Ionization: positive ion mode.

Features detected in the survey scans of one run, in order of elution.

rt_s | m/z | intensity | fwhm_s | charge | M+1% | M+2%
1065 | 294.930 | 1.5e1 | 4 | - | - | -
1065 | 609.561 | 5.4e1 | 4 | - | - | -
1065 | 591.527 | 5.3e1 | 4 | - | - | -
1065 | 642.554 | 4.9e1 | 7 | - | - | -
1065 | 577.499 | 4.6e1 | 9 | - | - | -
1065 | 587.480 | 4.2e1 | 7 | - | - | -
1065 | 549.480 | 3.9e1 | 3 | - | - | -
1065 | 585.475 | 3.3e1 | 4 | - | - | -
1065 | 639.623 | 2.9e1 | 5 | - | - | -
1065 | 547.466 | 2.8e1 | 3 | - | - | -
1066 | 702.630 | 5.8e1 | 3 | - | - | -
1066 | 651.607 | 4.4e1 | 4 | - | - | -
1066 | 699.592 | 4.3e1 | 5 | - | - | -
1066 | 539.504 | 3.8e1 | 9 | - | - | -
1066 | 737.645 | 3.3e1 | 3 | - | - | -
1066 | 559.463 | 2.8e1 | 5 | - | - | -
1066 | 1106.610 | 2.6e1 | 6 | - | - | -
1066 | 518.426 | 2.5e1 | 3 | - | - | -
1066 | 680.638 | 5.4e1 | 4 | - | - | -
1066 | 673.588 | 4.8e1 | 3 | - | - | -
1066 | 524.479 | 4.8e1 | 3 | - | - | -
1066 | 685.583 | 4.6e1 | 11 | - | - | -
1066 | 510.468 | 3.8e1 | 2 | - | - | -
1066 | 627.528 | 3.4e1 | 4 | - | - | -
1066 | 1021.553 | 2.9e1 | 5 | - | - | -
1066 | 1181.632 | 2.0e1 | 6 | - | - | -
1067 | 536.487 | 4.9e1 | 6 | - | - | -
1067 | 655.539 | 3.7e1 | 6 | - | - | -
1067 | 101.078 | 6.0e1 | 8 | - | - | -
1067 | 687.591 | 5.7e1 | 5 | - | - | -
1067 | 704.651 | 5.5e1 | 5 | - | - | -
1067 | 684.589 | 5.3e1 | 8 | - | - | -
1068 | 105.959 | 4.4e1 | 7 | - | - | -
1070 | 244.880 | 4.6e1 | 2 | - | - | -
1070 | 137.970 | 4.2e1 | 6 | - | - | -
1070 | 456.723 | 2.6e1 | 3 | - | - | -
1070 | 240.884 | 4.3e1 | 3 | - | - | -
1070 | 124.964 | 2.8e1 | 4 | - | - | -
1071 | 108.967 | 2.5e1 | 4 | - | - | -
1071 | 592.604 | 1.9e1 | 4 | - | - | -
1071 | 268.868 | 1.6e1 | 2 | - | - | -
1072 | 171.993 | 4.8e1 | 4 | - | - | -
1072 | 488.722 | 1.9e1 | 4 | - | - | -
1072 | 546.614 | 1.8e1 | 4 | - | - | -
1073 | 396.724 | 5.0e1 | 4 | - | - | -
1073 | 130.012 | 3.4e1 | 9 | - | - | -
1073 | 170.980 | 1.3e1 | 4 | - | - | -
1073 | 259.886 | 4.6e1 | 13 | - | - | -
1073 | 212.886 | 2.9e1 | 4 | - | - | -
1073 | 460.700 | 1.0e1 | 4 | - | - | -
1073 | 709.497 | 9.1e0 | 3 | - | - | -
1074 | 370.819 | 3.8e1 | 5 | - | - | -
1074 | 133.933 | 2.7e1 | 3 | - | - | -
1074 | 138.980 | 2.3e1 | 6 | - | - | -
1074 | 459.711 | 1.8e1 | 4 | - | - | -
1074 | 442.703 | 1.0e1 | 2 | - | - | -
1074 | 291.857 | 1.0e1 | 3 | - | - | -
1074 | 199.983 | 2.6e1 | 6 | - | - | -
1074 | 133.928 | 1.7e1 | 3 | - | - | -
1075 | 156.972 | 5.6e1 | 10 | - | - | -
1075 | 358.788 | 4.8e1 | 5 | - | - | -
1075 | 127.968 | 1.6e1 | 6 | - | - | -
1075 | 108.970 | 1.4e1 | 3 | - | - | -
1075 | 137.963 | 1.0e1 | 9 | - | - | -
1075 | 110.524 | 3.8e1 | 8 | - | - | -
1075 | 272.870 | 2.0e1 | 3 | - | - | -
1076 | 114.974 | 5.0e1 | 6 | - | - | -
1076 | 158.003 | 3.9e1 | 7 | - | - | -
1076 | 102.022 | 1.9e1 | 5 | - | - | -
1076 | 204.965 | 1.5e1 | 6 | - | - | -
1076 | 649.568 | 6.1e0 | 4 | - | - | -
1076 | 453.762 | 5.3e1 | 6 | - | - | -
1076 | 147.969 | 5.3e1 | 5 | - | - | -
1076 | 282.900 | 4.8e1 | 3 | - | - | -
1076 | 158.007 | 3.8e1 | 4 | - | - | -
1076 | 146.974 | 1.9e1 | 6 | - | - | -
1076 | 117.962 | 1.8e1 | 5 | - | - | -
1076 | 183.995 | 1.3e1 | 2 | - | - | -
1076 | 127.462 | 1.2e1 | 6 | - | - | -
1077 | 453.754 | 4.3e1 | 3 | - | - | -
1077 | 217.852 | 1.8e1 | 4 | - | - | -
1077 | 570.676 | 1.3e1 | 3 | - | - | -
1077 | 125.471 | 8.1e0 | 3 | - | - | -
1077 | 304.880 | 3.1e1 | 7 | - | - | -
1077 | 256.889 | 2.2e1 | 2 | - | - | -
1077 | 176.972 | 1.3e1 | 5 | - | - | -
1078 | 139.966 | 5.5e1 | 5 | - | - | -
1078 | 145.934 | 4.2e1 | 16 | - | - | -
1078 | 363.779 | 3.4e1 | 6 | - | - | -
1078 | 172.958 | 1.2e1 | 5 | - | - | -
1078 | 246.859 | 5.7e1 | 6 | - | - | -
1078 | 263.858 | 3.1e1 | 7 | - | - | -
1078 | 117.939 | 2.1e1 | 8 | - | - | -
1078 | 406.771 | 1.4e1 | 4 | - | - | -
1078 | 136.464 | 1.3e1 | 8 | - | - | -
1079 | 206.424 | 1.6e1 | 6 | - | - | -
1079 | 151.950 | 1.4e1 | 3 | - | - | -
1079 | 275.881 | 4.8e1 | 12 | - | - | -
1079 | 165.451 | 2.3e1 | 3 | - | - | -
1080 | 287.881 | 5.3e1 | 4 | - | - | -
1080 | 408.776 | 3.7e1 | 7 | - | - | -
1080 | 146.980 | 2.4e1 | 6 | - | - | -
1080 | 155.995 | 1.6e1 | 4 | - | - | -
1080 | 105.966 | 9.1e0 | 8 | - | - | -
1080 | 393.760 | 7.1e0 | 4 | - | - | -
1080 | 414.730 | 4.8e1 | 8 | - | - | -
1080 | 338.837 | 3.6e1 | 8 | - | - | -
1080 | 210.925 | 2.6e1 | 6 | - | - | -
1080 | 500.745 | 1.2e1 | 4 | - | - | -
1080 | 480.712 | 1.0e1 | 4 | - | - | -
1081 | 145.939 | 3.7e1 | 3 | - | - | -
1081 | 223.904 | 1.9e1 | 5 | - | - | -
1081 | 153.989 | 9.1e0 | 5 | - | - | -
1081 | 217.843 | 7.1e0 | 5 | - | - | -
1081 | 125.476 | 2.0e1 | 5 | - | - | -
1081 | 131.935 | 1.5e1 | 5 | - | - | -
1081 | 421.775 | 1.3e1 | 5 | - | - | -
1082 | 334.862 | 5.4e1 | 14 | - | - | -
1082 | 410.751 | 3.1e1 | 11 | - | - | -
1082 | 185.960 | 3.1e1 | 8 | - | - | -
1082 | 133.972 | 2.2e1 | 5 | - | - | -
1082 | 127.459 | 1.2e1 | 12 | - | - | -
1082 | 148.474 | 1.0e1 | 7 | - | - | -
1082 | 453.756 | 2.5e1 | 3 | - | - | -
1082 | 144.986 | 2.5e1 | 6 | - | - | -
1082 | 336.843 | 1.7e1 | 7 | - | - | -
1083 | 185.919 | 1.3e1 | 7 | - | - | -
1083 | 164.000 | 9.1e0 | 4 | - | - | -
1083 | 363.775 | 3.7e1 | 4 | - | - | -
1083 | 385.804 | 2.9e1 | 6 | - | - | -
1083 | 102.023 | 1.6e1 | 7 | - | - | -
1083 | 143.042 | 1.3e1 | 6 | - | - | -
1083 | 124.966 | 1.0e1 | 7 | - | - | -
1084 | 412.731 | 1.3e1 | 3 | - | - | -
1084 | 236.947 | 1.3e1 | 5 | - | - | -
1084 | 153.955 | 1.5e1 | 6 | - | - | -
1084 | 597.614 | 1.0e1 | 7 | - | - | -
1084 | 512.786 | 9.7e0 | 3 | - | - | -
1084 | 186.424 | 8.8e0 | 7 | - | - | -
1085 | 143.965 | 3.3e1 | 6 | - | - | -
1085 | 210.921 | 2.8e1 | 7 | - | - | -
1085 | 136.467 | 1.3e1 | 6 | - | - | -
1085 | 144.939 | 7.7e0 | 8 | - | - | -
1085 | 146.980 | 1.6e1 | 6 | - | - | -
1085 | 126.961 | 1.6e1 | 4 | - | - | -
1085 | 335.859 | 9.4e0 | 3 | - | - | -
1085 | 457.733 | 8.1e0 | 5 | - | - | -
1086 | 241.884 | 3.6e1 | 11 | - | - | -
1086 | 338.827 | 3.6e1 | 6 | - | - | -
1086 | 129.949 | 6.1e0 | 6 | - | - | -
1086 | 165.452 | 2.9e1 | 4 | - | - | -
1086 | 480.685 | 1.4e1 | 6 | - | - | -
1087 | 259.878 | 3.3e1 | 5 | - | - | -
1087 | 100.514 | 1.5e1 | 17 | - | - | -
1087 | 247.857 | 9.2e0 | 5 | - | - | -
1088 | 303.873 | 2.7e1 | 4 | - | - | -
1088 | 158.006 | 1.7e1 | 5 | - | - | -
1088 | 210.916 | 1.5e1 | 5 | - | - | -
1088 | 213.883 | 1.3e1 | 4 | - | - | -
1088 | 113.018 | 8.1e0 | 4 | - | - | -
1088 | 263.863 | 3.4e1 | 8 | - | - | -
1088 | 218.862 | 1.0e1 | 7 | - | - | -
1088 | 102.021 | 9.9e0 | 3 | - | - | -
1089 | 310.841 | 3.2e1 | 6 | - | - | -
1089 | 185.956 | 2.0e1 | 5 | - | - | -
1089 | 134.477 | 1.4e1 | 6 | - | - | -
1089 | 110.522 | 1.2e1 | 5 | - | - | -
1089 | 131.974 | 2.4e1 | 11 | - | - | -
1090 | 338.825 | 3.4e1 | 3 | - | - | -
1090 | 305.861 | 2.8e1 | 4 | - | - | -
1090 | 398.731 | 1.3e1 | 4 | - | - | -
1091 | 334.852 | 3.7e1 | 5 | - | - | -
1091 | 318.778 | 1.9e1 | 6 | - | - | -
1091 | 399.733 | 6.1e0 | 5 | - | - | -
1091 | 153.944 | 1.5e1 | 6 | - | - | -
1092 | 363.781 | 4.3e1 | 12 | - | - | -
1092 | 158.003 | 2.3e1 | 11 | - | - | -
1092 | 256.877 | 2.1e1 | 5 | - | - | -
1092 | 163.932 | 1.2e1 | 4 | - | - | -
1092 | 363.773 | 3.5e1 | 5 | - | - | -
1092 | 244.865 | 1.5e1 | 6 | - | - | -
1092 | 147.967 | 1.4e1 | 8 | - | - | -
1092 | 410.757 | 1.4e1 | 5 | - | - | -
1093 | 304.881 | 1.7e1 | 5 | - | - | -
1093 | 143.962 | 4.8e1 | 14 | - | - | -
1093 | 276.889 | 2.1e1 | 7 | - | - | -
1093 | 291.843 | 1.6e1 | 9 | - | - | -
1093 | 406.770 | 8.1e0 | 4 | - | - | -
1093 | 576.636 | 7.4e0 | 4 | - | - | -
1094 | 145.939 | 4.1e1 | 5 | - | - | -
1094 | 234.938 | 3.4e1 | 4 | - | - | -
1094 | 217.859 | 1.4e1 | 5 | - | - | -
1094 | 509.689 | 1.1e1 | 6 | - | - | -
1094 | 112.961 | 3.9e1 | 7 | - | - | -
1094 | 310.838 | 3.3e1 | 8 | - | - | -
1094 | 108.968 | 9.1e0 | 8 | - | - | -
1094 | 480.701 | 8.1e0 | 5 | - | - | -
1095 | 102.020 | 1.2e1 | 17 | - | - | -
1096 | 126.976 | 1.8e1 | 5 | - | - | -
1096 | 287.879 | 5.9e1 | 4 | - | - | -
